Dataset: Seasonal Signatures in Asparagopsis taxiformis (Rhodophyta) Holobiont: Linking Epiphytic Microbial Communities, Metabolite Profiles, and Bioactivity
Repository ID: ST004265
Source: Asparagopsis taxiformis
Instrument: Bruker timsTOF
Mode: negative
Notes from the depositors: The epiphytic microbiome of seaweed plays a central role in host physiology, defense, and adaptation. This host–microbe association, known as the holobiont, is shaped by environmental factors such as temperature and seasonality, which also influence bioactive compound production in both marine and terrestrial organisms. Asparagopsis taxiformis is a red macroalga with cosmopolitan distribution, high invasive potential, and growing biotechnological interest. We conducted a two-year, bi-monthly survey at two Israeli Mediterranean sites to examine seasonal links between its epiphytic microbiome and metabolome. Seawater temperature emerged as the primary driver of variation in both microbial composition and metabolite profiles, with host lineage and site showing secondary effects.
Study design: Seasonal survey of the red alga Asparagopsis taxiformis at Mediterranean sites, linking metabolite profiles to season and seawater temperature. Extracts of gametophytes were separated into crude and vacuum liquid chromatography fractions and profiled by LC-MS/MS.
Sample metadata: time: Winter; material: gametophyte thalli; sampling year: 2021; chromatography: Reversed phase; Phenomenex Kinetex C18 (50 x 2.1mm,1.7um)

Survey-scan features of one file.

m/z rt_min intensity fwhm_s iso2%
158.944 0.24 1.3e3 9 -
369.836 0.35 1.3e3 4 -
196.889 0.49 1.9e3 8 -
152.940 0.49 1.8e3 7 -
176.871 0.49 1.6e3 7 -
242.842 0.52 2.6e3 7 -
335.017 0.52 2.3e3 7 -
182.990 0.52 1.9e3 7 -
352.862 0.55 2.7e3 17 -
162.901 0.55 2.5e3 19 -
292.846 0.55 2.0e3 5 -
255.233 0.55 2.0e3 10 -
248.896 0.55 1.8e3 5 -
290.848 0.55 1.8e3 5 -
456.769 0.55 1.4e3 7 -
144.965 0.62 1.1e3 8 -
440.860 0.68 2.3e3 9 -
244.828 0.69 1.3e3 16 -
458.827 0.69 1.3e3 7 -
394.851 0.69 1.2e3 5 -
506.832 0.71 1.6e3 6 -
360.820 0.73 2.6e3 22 -
170.944 0.73 1.8e3 13 -
168.946 0.76 2.8e3 15 -
436.844 0.76 1.1e3 9 -
312.914 0.80 2.3e3 28 -
406.778 0.80 1.6e3 12 -
404.780 0.81 1.5e3 13 -
118.952 0.81 1.5e3 15 -
392.780 0.81 1.4e3 8 -
158.945 0.81 1.2e3 14 -
100.986 0.86 2.7e3 55 -
378.967 0.86 2.3e3 25 -
342.905 0.86 1.5e3 13 -
224.916 0.88 2.2e3 27 -
204.913 0.88 1.2e3 6 -
370.872 0.90 1.5e3 13 -
264.908 0.93 2.0e3 23 -
144.975 0.93 1.8e3 21 -
260.892 0.95 2.2e3 31 -
394.851 1.00 1.3e3 12 -
220.900 1.02 1.6e3 27 -
256.903 1.05 1.7e3 39 -
246.930 1.16 1.8e3 43 -
140.966 1.16 1.4e3 6 -
144.976 1.23 1.2e3 8 -
202.027 1.31 1.3e3 13 -
100.973 1.33 1.8e3 32 -
140.966 1.35 1.2e3 7 -
360.820 1.41 1.3e3 19 -
369.836 1.60 1.1e3 6 -
174.993 1.86 1.9e3 78 -
156.943 1.86 1.8e3 82 -
246.930 1.86 1.5e3 14 -
260.893 1.95 1.3e3 29 -
369.836 2.22 1.4e3 26 -
334.897 2.22 1.2e3 16 -
220.900 2.43 1.2e3 28 -
346.846 2.58 1.3e3 19 -
256.902 2.74 1.4e3 8 -
400.868 2.74 1.2e3 9 -
198.918 2.77 1.8e3 178 -
256.902 2.87 1.4e3 25 -
369.835 2.87 1.2e3 6 -
369.835 3.10 1.3e3 9 -
220.900 3.37 1.8e3 41 -
156.943 3.46 1.7e3 99 -
346.847 3.46 1.3e3 23 -
162.960 3.46 1.2e3 9 -
264.909 3.58 1.5e3 8 -
346.848 3.58 1.4e3 56 -
260.893 3.65 1.8e3 115 -
140.978 3.66 1.2e3 9 -
310.878 3.87 1.2e3 10 -
264.909 3.95 1.7e3 97 -
204.971 3.99 1.4e3 6 -
288.887 4.01 2.2e3 285 -
378.967 4.02 2.7e3 31 -
380.965 4.07 2.5e3 31 -
364.874 4.13 1.3e3 7 -
260.893 4.21 1.3e3 19 -
270.943 4.23 1.3e3 13 -
117.929 4.28 1.6e3 39 -
204.971 4.31 1.4e3 17 -
291.896 4.33 1.6e3 12 -
262.908 4.40 1.0e3 6 -
344.903 4.49 1.7e3 8 -
329.052 4.51 1.8e3 12 -
426.846 4.57 2.4e3 11 -
182.825 4.57 2.4e3 12 -
428.846 4.57 1.5e3 8 -
180.827 4.57 1.3e3 5 -
246.928 4.59 2.8e3 30 -
248.923 4.59 2.7e3 14 -
492.818 4.59 2.0e3 16 -
224.916 4.71 1.9e3 129 -
204.971 4.71 1.5e3 23 -
257.140 4.73 1.9e3 8 -
432.844 4.73 1.4e3 5 -
434.844 4.75 2.6e3 34 -
347.887 4.75 1.3e3 14 -
500.815 4.76 1.6e3 90 -
398.854 4.78 2.0e3 9 -
280.828 4.80 2.4e3 6 -
209.155 4.87 2.5e3 12 -
291.896 4.92 1.4e3 23 -
364.874 5.02 1.8e3 38 -
344.878 5.04 1.6e3 15 -
347.887 5.04 1.6e3 16 -
249.077 5.05 2.1e3 6 -
293.067 5.07 2.5e3 8 -
476.765 5.07 1.1e3 4 -
329.233 5.09 1.4e3 7 -
370.873 5.11 1.5e3 83 -
299.045 5.18 2.1e3 34 -
546.826 5.21 1.3e3 19 -
512.981 5.23 1.2e3 6 -
416.900 5.23 1.2e3 10 -
301.052 5.27 2.4e3 27 -
407.017 5.27 1.4e3 19 -
561.256 5.37 2.2e3 16 -
586.139 5.43 2.4e3 6 -
503.214 5.45 2.0e3 5 -
144.965 5.47 1.6e3 86 -
165.128 5.47 1.3e3 10 -
421.122 5.49 2.7e3 5 -
567.078 5.49 2.2e3 6 -
184.968 5.51 1.4e3 18 -
118.952 5.58 1.2e3 8 -
416.899 5.58 1.2e3 6 -
452.809 5.65 1.1e3 8 -
246.930 5.67 1.5e3 55 -
156.943 5.67 1.2e3 15 -
264.909 5.70 1.4e3 44 -
352.864 5.72 2.0e3 119 -
311.893 5.72 1.4e3 15 -
458.829 5.72 1.3e3 11 -
204.971 5.74 1.7e3 95 -
167.144 5.76 2.7e3 8 -
246.943 5.76 1.8e3 61 -
370.872 5.78 1.5e3 30 -
291.896 5.80 1.5e3 33 -
246.898 5.80 1.3e3 15 -
376.907 5.89 2.1e3 127 -
347.887 5.91 2.3e3 61 -
397.860 5.91 1.2e3 8 -
367.883 5.93 2.0e3 60 -
224.916 5.93 1.4e3 9 -
456.835 5.94 2.4e3 70 -
364.874 5.94 1.6e3 26 -
166.957 5.96 2.2e3 175 -
310.935 5.96 2.1e3 136 -
500.815 5.96 1.8e3 61 -
270.943 5.98 1.9e3 160 -
248.081 5.98 1.8e3 7 -
519.149 5.98 1.7e3 9 -
497.167 5.98 1.5e3 8 -
417.858 5.99 1.5e3 22 -
458.828 5.99 1.5e3 14 -
258.843 6.01 1.5e3 6 -
344.878 6.05 1.6e3 21 -
286.891 6.08 1.4e3 8 -
337.239 6.10 1.7e3 9 -
244.875 6.10 1.4e3 22 -
308.188 6.13 1.5e3 6 -
182.825 6.13 1.4e3 10 -
442.118 6.15 2.6e3 4 -
311.223 6.15 2.2e3 21 -
269.213 6.20 1.9e3 10 -
546.826 6.22 2.3e3 65 -
353.150 6.24 1.7e3 8 -
562.801 6.24 1.2e3 10 -
459.114 6.26 2.2e3 8 -
295.138 6.26 1.8e3 12 -
114.934 6.30 1.5e3 19 -
288.888 6.36 1.6e3 19 -
612.797 6.37 2.5e3 69 -
264.908 6.39 1.6e3 12 -
337.238 6.41 2.0e3 16 -
283.138 6.44 2.1e3 6 -
522.807 6.44 1.8e3 62 -
327.174 6.44 1.7e3 7 -
244.875 6.44 1.2e3 11 -
325.202 6.46 1.9e3 4 -
228.814 6.46 1.6e3 20 -
230.811 6.46 1.5e3 30 -
313.239 6.46 1.4e3 7 -
611.015 6.48 2.3e3 9 -
241.218 6.48 2.1e3 27 -
184.968 6.48 1.6e3 45 -
267.197 6.48 1.6e3 10 -
286.891 6.48 1.5e3 13 -
309.153 6.53 2.1e3 13 -
246.899 6.55 1.9e3 40 -
185.155 6.57 2.0e3 5 -
126.936 6.57 1.9e3 52 -
467.090 6.59 1.8e3 10 -
465.092 6.59 1.6e3 11 -
429.155 6.62 1.6e3 6 -
423.141 6.62 1.5e3 12 -
119.050 6.64 2.0e3 6 -
477.077 6.69 2.6e3 6 -
509.082 6.69 1.8e3 12 -
549.074 6.71 2.4e3 12 -
323.169 6.77 2.4e3 13 -
456.835 6.77 1.4e3 9 -
144.975 6.79 1.8e3 7 -
222.915 6.81 1.7e3 21 -
612.797 6.81 1.6e3 8 -
546.826 6.81 1.3e3 12 -
211.134 6.82 2.3e3 6 -
750.904 6.82 2.3e3 20 -
591.049 6.82 2.0e3 4 -
328.881 6.82 1.9e3 12 -
269.212 6.86 2.5e3 33 -
669.054 6.88 2.8e3 11 -
475.092 6.88 2.1e3 9 -
473.099 6.88 1.7e3 8 -
539.128 6.91 2.5e3 9 -
541.108 6.91 2.5e3 5 -
369.128 6.91 2.3e3 9 -
395.150 6.91 2.3e3 8 -
685.319 6.91 2.2e3 5 -
499.136 6.91 1.6e3 9 -
735.025 6.91 1.4e3 5 -
194.906 6.93 2.6e3 69 -
521.103 6.95 2.5e3 5 -
415.139 6.95 2.5e3 5 -
365.165 6.95 1.8e3 27 -
385.178 7.00 2.2e3 5 -
456.835 7.00 1.1e3 5 -
555.285 7.02 2.7e3 8 -
144.965 7.02 1.4e3 52 -
337.184 7.04 1.8e3 8 -
679.035 7.11 2.3e3 8 -
549.110 7.14 2.7e3 9 -
507.099 7.14 2.2e3 6 -
383.143 7.16 2.4e3 9 -
431.149 7.16 2.3e3 9 -
409.166 7.16 1.7e3 10 -
643.076 7.23 1.9e3 15 -
409.261 7.27 1.8e3 6 -
350.870 7.29 2.1e3 12 -
506.832 7.29 1.6e3 7 -
573.332 7.31 2.0e3 5 -
416.841 7.31 1.3e3 7 -
270.943 7.31 1.2e3 10 -
440.861 7.33 2.6e3 16 -
352.863 7.33 1.5e3 10 -
286.891 7.33 1.1e3 6 -
657.093 7.37 2.6e3 12 -
569.137 7.37 1.8e3 5 -
397.159 7.40 2.4e3 9 -
423.181 7.40 2.3e3 9 -
445.164 7.40 2.0e3 5 -
686.928 7.44 2.1e3 9 -
629.983 7.44 2.0e3 9 -
353.190 7.44 1.9e3 8 -
445.123 7.46 1.9e3 5 -
597.069 7.48 2.6e3 7 -
509.115 7.48 2.4e3 5 -
290.776 7.48 1.9e3 8 -
208.908 7.51 2.3e3 6 -
669.994 7.51 2.2e3 9 -
690.980 7.51 2.1e3 10 -
681.051 7.51 1.9e3 6 -
186.861 7.51 1.9e3 6 -
211.883 7.51 1.6e3 7 -
630.977 7.53 2.7e3 10 -
756.926 7.53 2.1e3 12 -
270.943 7.60 1.3e3 14 -
353.216 7.66 2.6e3 10 -
440.861 7.66 2.1e3 35 -
180.926 7.66 1.3e3 9 -
350.871 7.68 2.0e3 31 -
416.842 7.68 1.4e3 13 -
323.187 7.72 2.7e3 9 -
506.832 7.72 1.5e3 12 -
244.906 7.77 2.2e3 68 -
290.776 7.77 1.8e3 9 -
367.286 7.82 2.4e3 20 -
447.138 7.86 2.7e3 6 -
708.939 7.86 2.6e3 8 -
323.202 7.86 1.9e3 6 -
242.790 7.86 1.8e3 7 -
309.244 7.88 2.6e3 8 -
652.978 7.88 2.1e3 8 -
644.990 7.88 1.9e3 7 -
244.875 7.88 1.1e3 11 -
539.359 7.92 2.2e3 9 -
352.863 7.94 2.0e3 49 -
286.891 7.94 1.9e3 51 -
369.265 7.94 1.5e3 11 -
144.965 8.01 1.4e3 24 -
337.203 8.04 2.0e3 5 -
430.250 8.04 1.1e3 10 -
246.898 8.08 2.3e3 60 -
188.906 8.08 1.2e3 12 -
883.557 8.14 2.3e3 53 -
393.264 8.14 2.0e3 6 -
593.036 8.14 1.7e3 9 -
283.264 8.16 1.8e3 4 -
180.927 8.16 1.7e3 20 -
410.266 8.16 1.4e3 5 -
341.270 8.21 2.2e3 9 -
603.048 8.26 2.4e3 11 -
172.843 8.30 1.1e3 5 -
884.559 8.32 1.5e3 29 -
116.973 8.32 1.1e3 8 -
443.141 8.36 2.5e3 18 -
293.210 8.36 1.9e3 7 -
433.333 8.38 2.2e3 6 -
469.239 8.40 2.7e3 75 -
535.212 8.40 1.5e3 40 -
327.180 8.40 1.5e3 38 -
118.927 8.40 1.4e3 26 -
312.921 8.42 2.5e3 7 -
274.948 8.42 2.1e3 10 -
457.318 8.42 2.0e3 5 -
310.926 8.42 1.6e3 9 -
276.946 8.44 2.7e3 12 -
345.283 8.44 1.5e3 10 -
188.906 8.47 1.1e3 13 -
134.973 8.49 2.3e3 86 -
466.317 8.49 1.6e3 5 -
383.260 8.51 2.2e3 5 -
764.922 8.51 1.8e3 14 -
156.955 8.51 1.3e3 22 -
325.275 8.55 1.7e3 5 -
411.258 8.55 1.6e3 31 -
425.188 8.57 2.7e3 8 -
343.268 8.61 2.3e3 90 -
833.542 8.64 1.4e3 22 -
497.348 8.68 2.5e3 5 -
802.894 8.68 1.4e3 5 -
397.275 8.72 2.3e3 33 -
118.927 8.72 1.2e3 9 -
723.504 8.74 1.3e3 10 -
783.526 8.76 2.4e3 21 -
365.219 8.76 1.5e3 15 -
172.843 8.78 1.7e3 70 -
870.530 8.80 2.0e3 26 -
481.332 8.83 2.6e3 5 -
368.317 8.85 1.5e3 8 -
521.220 8.85 1.3e3 25 -
138.940 8.87 1.2e3 5 -
387.083 8.89 2.3e3 6 -
154.947 8.89 1.9e3 95 -
411.258 8.89 1.6e3 31 -
465.224 8.93 2.3e3 58 -
221.155 8.95 1.6e3 22 -
411.170 8.98 1.8e3 12 -
369.281 8.98 1.8e3 44 -
487.190 8.98 1.7e3 44 -
254.249 8.98 1.5e3 10 -
367.163 9.04 1.4e3 30 -
489.190 9.09 1.6e3 41 -
470.261 9.09 1.2e3 21 -
264.161 9.12 2.3e3 7 -
667.018 9.15 2.3e3 7 -
684.008 9.15 1.9e3 7 -
171.102 9.18 2.4e3 11 -
377.236 9.18 2.4e3 9 -
236.916 9.18 2.3e3 25 -
535.353 9.18 2.1e3 21 -
588.988 9.18 2.0e3 7 -
118.927 9.18 1.8e3 50 -
162.881 9.21 2.6e3 21 -
365.246 9.21 2.3e3 11 -
559.471 9.21 1.9e3 7 -
242.790 9.21 1.9e3 29 -
240.792 9.21 1.6e3 13 -
797.577 9.24 1.8e3 28 -
496.282 9.27 1.8e3 26 -
682.330 9.27 1.4e3 14 -
476.275 9.30 2.0e3 28 -
783.526 9.30 1.6e3 11 -
679.277 9.30 1.3e3 13 -
822.859 9.33 2.7e3 10 -
391.261 9.33 1.9e3 9 -
668.317 9.33 1.6e3 40 -
438.948 9.33 1.4e3 14 -
556.301 9.33 1.4e3 18 -
345.282 9.33 1.2e3 7 -
221.155 9.37 1.4e3 27 -
332.295 9.37 1.2e3 23 -
436.951 9.37 1.2e3 14 -
581.428 9.39 2.4e3 16 -
138.940 9.39 2.0e3 69 -
140.938 9.39 1.9e3 52 -
127.001 9.43 1.6e3 36 -
471.272 9.43 1.5e3 49 -
470.261 9.43 1.5e3 9 -
503.254 9.43 1.3e3 16 -
337.236 9.45 2.4e3 16 -
865.568 9.48 2.8e3 20 -
851.552 9.51 2.5e3 16 -
580.494 9.51 2.2e3 10 -
488.257 9.60 2.0e3 9 -
612.272 9.60 1.8e3 9 -
